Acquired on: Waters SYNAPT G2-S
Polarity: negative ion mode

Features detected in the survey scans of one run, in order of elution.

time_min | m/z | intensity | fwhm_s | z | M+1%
8.32 | 373.167 | 1.6e3 | 26 | 1 | 27
8.34 | 279.233 | 1.9e3 | 3 | - | -
8.34 | 465.251 | 1.7e3 | 5 | - | -
8.37 | 265.145 | 2.9e2 | 10 | - | -
8.39 | 395.153 | 1.5e3 | 4 | - | -
8.39 | 337.240 | 1.2e3 | 4 | - | -
8.41 | 385.260 | 2.8e2 | 8 | - | -
8.42 | 367.214 | 6.9e2 | 24 | - | -
8.42 | 419.175 | 4.0e2 | 10 | - | -
8.42 | 509.034 | 2.8e2 | 30 | 1 | 44
8.45 | 363.182 | 2.0e3 | 9 | 1 | 26
8.45 | 343.227 | 5.1e2 | 10 | 1 | 28
8.45 | 269.213 | 5.1e2 | 18 | - | -
8.47 | 317.212 | 1.6e3 | 8 | - | -
8.47 | 595.289 | 1.2e3 | 28 | - | -
8.47 | 409.143 | 3.3e2 | 24 | - | -
8.49 | 540.332 | 4.5e3 | 3 | - | -
8.49 | 419.171 | 5.7e2 | 14 | - | -
8.49 | 810.401 | 3.5e2 | 16 | - | -
8.50 | 293.212 | 3.6e3 | 4 | 1 | 20
8.50 | 193.087 | 3.0e2 | 10 | - | -
8.50 | 457.090 | 2.9e2 | 10 | - | -
8.52 | 791.388 | 8.0e2 | 37 | 1 | 58
8.52 | 263.129 | 5.3e2 | 6 | - | -
8.52 | 361.202 | 5.1e2 | 13 | - | -
8.52 | 456.089 | 4.9e2 | 13 | - | -
8.54 | 374.171 | 5.5e2 | 13 | - | -
8.54 | 795.413 | 3.6e2 | 12 | - | -
8.55 | 271.228 | 1.4e3 | 5 | - | -
8.55 | 313.239 | 1.1e3 | 4 | - | -
8.55 | 379.213 | 4.7e2 | 10 | - | -
8.55 | 343.229 | 4.4e2 | 6 | - | -
8.55 | 369.138 | 4.1e2 | 6 | - | -
8.55 | 479.265 | 3.5e2 | 4 | - | -
8.57 | 297.244 | 3.1e3 | 4 | 1 | 26
8.57 | 315.254 | 7.3e2 | 7 | - | -
8.57 | 343.250 | 4.7e2 | 5 | - | -
8.57 | 135.971 | 3.3e2 | 33 | - | -
8.59 | 452.279 | 4.5e3 | 3 | - | -
8.59 | 371.245 | 1.0e3 | 7 | - | -
